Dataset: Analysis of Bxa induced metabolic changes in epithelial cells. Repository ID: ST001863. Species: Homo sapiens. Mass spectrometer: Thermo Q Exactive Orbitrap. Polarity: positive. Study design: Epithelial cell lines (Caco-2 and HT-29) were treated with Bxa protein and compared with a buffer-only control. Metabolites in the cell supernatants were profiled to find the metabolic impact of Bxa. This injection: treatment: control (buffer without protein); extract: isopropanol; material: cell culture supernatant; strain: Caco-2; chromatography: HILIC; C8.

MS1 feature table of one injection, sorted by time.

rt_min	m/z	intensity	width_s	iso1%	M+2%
1.86	256.087	2.1e4	3	-	-
1.86	295.014	1.2e5	3	-	-
1.86	414.322	1.1e5	3	20	-
1.86	348.202	5.5e4	4	-	-
1.86	228.123	2.4e4	3	-	-
1.87	377.046	1.7e5	6	21	-
1.87	255.123	3.4e4	3	-	-
1.87	393.020	2.5e4	6	-	-
1.87	206.139	2.2e4	2	-	-
1.87	429.174	6.1e4	2	-	-
1.87	400.306	5.1e4	2	24	-
1.87	308.280	3.3e4	2	-	-
1.87	227.128	3.1e4	5	-	-
1.87	407.192	3.1e4	2	-	-
1.87	631.277	2.5e4	4	-	-
1.87	287.149	2.5e4	3	-	-
1.87	727.350	2.2e4	2	-	-
1.87	88.765	2.2e4	4	-	-
1.87	338.218	2.1e4	4	-	-
1.87	88.766	1.9e4	4	-	-
1.88	336.326	1.6e5	2	22	-
1.88	389.181	9.3e4	2	21	-
1.88	498.255	6.7e4	2	-	-
1.88	495.992	6.7e4	6	-	-
1.88	304.176	6.4e4	3	-	-
1.88	169.086	5.7e4	5	-	-
1.88	291.253	3.7e4	2	-	-
1.88	540.266	3.5e4	2	-	-
1.88	731.102	3.3e4	5	-	-
1.88	141.091	3.1e4	15	-	-
1.88	269.138	2.9e4	5	-	-
1.88	406.244	2.7e4	2	-	-
1.88	312.166	2.7e4	2	-	-
1.88	255.113	2.6e4	3	-	-
1.88	611.251	2.5e4	5	-	-
1.88	139.075	2.3e4	4	-	-
1.88	382.244	2.3e4	3	-	-
1.88	295.154	2.0e4	2	-	-
1.89	480.281	1.3e5	3	20	-
1.89	538.287	1.1e5	2	24	-
1.89	123.080	1.0e5	6	-	-
1.89	583.256	9.6e4	2	39	-
1.89	315.134	7.5e4	3	18	-
1.89	477.225	5.6e4	2	30	-
1.89	511.250	4.4e4	2	-	-
1.89	582.248	4.4e4	2	-	-
1.89	233.175	3.7e4	2	-	-
1.89	345.202	3.7e4	2	-	-
1.89	422.385	3.5e4	2	-	-
1.89	324.166	3.5e4	2	-	-
1.89	370.332	3.1e4	3	-	-
1.89	466.229	2.8e4	2	-	-
1.89	271.154	2.7e4	16	-	-
1.89	267.159	2.6e4	3	-	-
1.89	292.176	2.6e4	6	-	-
1.89	390.072	2.0e4	2	-	-
1.89	208.097	1.9e4	3	-	-
1.89	394.353	1.5e5	2	21	-
1.89	408.369	6.0e4	2	-	-
1.89	662.304	4.1e4	2	-	-
1.89	377.327	3.9e4	3	-	-
1.89	401.229	3.1e4	1	-	-
1.89	235.190	3.0e4	2	-	-
1.89	200.201	2.3e4	2	-	-
1.89	155.107	2.2e4	6	-	-
1.89	528.181	2.2e4	3	-	-
1.89	181.122	2.2e4	16	-	-
1.89	278.124	2.1e4	1	-	-
1.89	652.318	2.1e4	2	-	-
1.89	433.199	1.9e4	4	-	-
1.90	380.338	1.3e5	2	18	-
1.90	473.200	1.1e5	2	21	-
1.90	256.227	1.1e5	2	-	-
1.90	451.218	8.7e4	2	-	-
1.90	524.307	5.7e4	3	25	-
1.90	266.173	5.5e4	2	-	-
1.90	235.154	5.1e4	2	-	-
1.90	101.060	4.7e4	2	-	-
1.90	689.300	4.7e4	2	-	-
1.90	363.311	4.7e4	2	-	-
1.90	301.119	4.2e4	2	-	-
1.90	484.191	3.3e4	2	-	-
1.90	365.223	2.9e4	2	-	-
1.90	253.144	2.5e4	5	-	-
1.90	441.202	2.5e4	1	-	-
1.90	293.196	2.4e4	2	-	-
1.90	296.259	2.2e4	2	-	-
1.90	294.243	2.1e4	1	-	-
1.90	210.113	2.0e4	2	-	-
1.90	570.458	1.9e5	5	28	-
1.90	438.380	1.9e5	2	25	-
1.90	235.118	1.8e5	4	9	-
1.90	419.220	1.6e5	2	29	-
1.90	512.416	1.4e5	2	27	-
1.90	258.207	1.4e5	2	14	-
1.90	424.364	1.3e5	2	20	-
1.90	322.186	1.3e5	2	15	-
1.90	468.390	1.3e5	2	29	-
1.90	556.443	1.1e5	6	-	-
1.90	458.348	1.0e5	2	25	-
